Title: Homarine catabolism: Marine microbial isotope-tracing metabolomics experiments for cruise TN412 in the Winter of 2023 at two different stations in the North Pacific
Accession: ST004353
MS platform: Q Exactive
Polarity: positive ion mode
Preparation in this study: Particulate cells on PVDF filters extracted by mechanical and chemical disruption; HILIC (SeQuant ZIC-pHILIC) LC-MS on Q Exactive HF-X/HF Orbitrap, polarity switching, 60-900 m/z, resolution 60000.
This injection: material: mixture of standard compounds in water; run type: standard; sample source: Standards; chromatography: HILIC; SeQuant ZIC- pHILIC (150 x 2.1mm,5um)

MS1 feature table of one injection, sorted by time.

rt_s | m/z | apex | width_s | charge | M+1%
2 | 297.082 | 2.3e5 | 4 | - | -
2 | 137.133 | 1.6e5 | 6 | - | -
2 | 184.043 | 7.4e4 | 6 | - | -
3 | 149.023 | 2.7e5 | 5 | - | -
3 | 170.027 | 2.4e5 | 4 | - | -
3 | 127.112 | 2.0e5 | 6 | - | -
3 | 123.117 | 1.7e5 | 6 | - | -
3 | 97.102 | 1.6e5 | 6 | - | -
3 | 111.117 | 1.6e5 | 6 | - | -
3 | 137.060 | 1.5e5 | 6 | - | -
3 | 214.906 | 1.4e5 | 4 | - | -
3 | 149.045 | 1.3e5 | 3 | - | -
3 | 159.027 | 1.2e5 | 4 | - | -
3 | 139.039 | 9.8e4 | 4 | - | -
3 | 208.043 | 8.3e4 | 3 | - | -
4 | 228.069 | 2.7e5 | 7 | - | -
4 | 213.278 | 1.2e5 | 6 | - | -
5 | 102.055 | 2.8e5 | 4 | - | -
5 | 175.054 | 1.7e5 | 4 | - | -
5 | 199.169 | 7.8e4 | 6 | - | -
7 | 85.077 | 2.9e5 | 7 | - | -
8 | 140.107 | 3.0e5 | 6 | - | -
8 | 477.847 | 2.8e5 | 7 | - | -
8 | 169.950 | 2.7e5 | 5 | - | -
8 | 686.331 | 2.6e5 | 7 | - | -
8 | 398.886 | 2.5e5 | 14 | - | -
8 | 594.803 | 2.5e5 | 10 | - | -
8 | 403.886 | 2.5e5 | 18 | - | -
8 | 605.793 | 2.4e5 | 9 | - | -
8 | 793.766 | 2.2e5 | 6 | - | -
8 | 509.850 | 2.1e5 | 10 | - | -
8 | 332.869 | 2.0e5 | 12 | - | -
8 | 771.785 | 2.0e5 | 7 | - | -
8 | 140.126 | 1.9e5 | 5 | - | -
8 | 212.033 | 1.8e5 | 13 | - | -
8 | 634.851 | 1.7e5 | 11 | - | -
8 | 317.916 | 1.6e5 | 6 | - | -
8 | 215.088 | 1.4e5 | 7 | - | -
8 | 227.290 | 1.2e5 | 10 | - | -
8 | 123.997 | 9.6e4 | 16 | - | -
9 | 802.783 | 3.0e5 | 6 | - | -
9 | 655.331 | 2.6e5 | 6 | - | -
9 | 583.811 | 2.5e5 | 10 | - | -
9 | 466.842 | 2.4e5 | 4 | - | -
9 | 297.922 | 2.3e5 | 15 | - | -
9 | 875.776 | 2.1e5 | 10 | - | -
9 | 425.868 | 2.1e5 | 11 | - | -
9 | 751.776 | 1.8e5 | 8 | - | -
9 | 718.835 | 1.7e5 | 9 | - | -
9 | 67.042 | 1.0e5 | 6 | - | -
10 | 826.740 | 2.9e5 | 11 | - | -
10 | 759.323 | 2.9e5 | 6 | 2 | 58
10 | 855.766 | 1.9e5 | 6 | - | -
10 | 97.085 | 1.6e5 | 17 | - | -
10 | 448.851 | 1.5e5 | 11 | - | -
10 | 466.888 | 1.4e5 | 6 | - | -
10 | 129.335 | 1.3e5 | 10 | - | -
10 | 178.123 | 1.1e5 | 29 | - | -
10 | 779.834 | 1.0e5 | 19 | - | -
11 | 465.887 | 2.3e5 | 11 | - | -
11 | 141.139 | 1.9e5 | 7 | - | -
11 | 709.785 | 1.9e5 | 12 | - | -
11 | 677.815 | 1.6e5 | 14 | - | -
11 | 487.843 | 1.5e5 | 19 | - | -
11 | 699.797 | 1.4e5 | 8 | - | -
11 | 128.574 | 1.2e5 | 36 | - | -
12 | 831.813 | 3.0e5 | 10 | - | -
12 | 729.794 | 2.8e5 | 8 | - | -
12 | 645.812 | 2.5e5 | 11 | - | -
12 | 382.878 | 1.9e5 | 9 | - | -
12 | 96.089 | 1.9e5 | 6 | - | -
12 | 740.784 | 1.5e5 | 12 | - | -
12 | 407.150 | 8.5e4 | 9 | - | -
13 | 319.904 | 2.1e5 | 26 | - | -
13 | 553.814 | 2.1e5 | 12 | - | -
13 | 363.088 | 1.8e5 | 24 | - | -
13 | 528.888 | 1.7e5 | 10 | - | -
13 | 298.923 | 1.3e5 | 25 | - | -
13 | 625.800 | 1.2e5 | 10 | - | -
13 | 624.332 | 1.1e5 | 6 | - | -
15 | 572.852 | 1.7e5 | 10 | - | -
15 | 170.950 | 1.5e5 | 22 | - | -
15 | 359.888 | 9.1e4 | 8 | - | -
16 | 131.118 | 1.4e5 | 22 | - | -
16 | 382.130 | 1.3e5 | 25 | - | -
16 | 407.114 | 1.2e5 | 13 | - | -
16 | 91.030 | 1.1e5 | 19 | - | -
16 | 520.356 | 8.7e4 | 8 | - | -
16 | 130.159 | 8.4e4 | 8 | - | -
16 | 185.115 | 7.9e4 | 28 | - | -
18 | 169.980 | 2.0e5 | 23 | - | -
18 | 136.022 | 1.5e5 | 15 | - | -
18 | 73.066 | 9.8e4 | 12 | - | -
18 | 835.760 | 7.3e4 | 10 | - | -
19 | 362.093 | 1.2e5 | 53 | - | -
19 | 435.182 | 1.2e5 | 14 | - | -
19 | 106.972 | 1.1e5 | 13 | - | -
19 | 770.815 | 9.5e4 | 10 | - | -
20 | 81.045 | 8.7e4 | 7 | - | -
20 | 115.095 | 6.8e4 | 10 | - | -
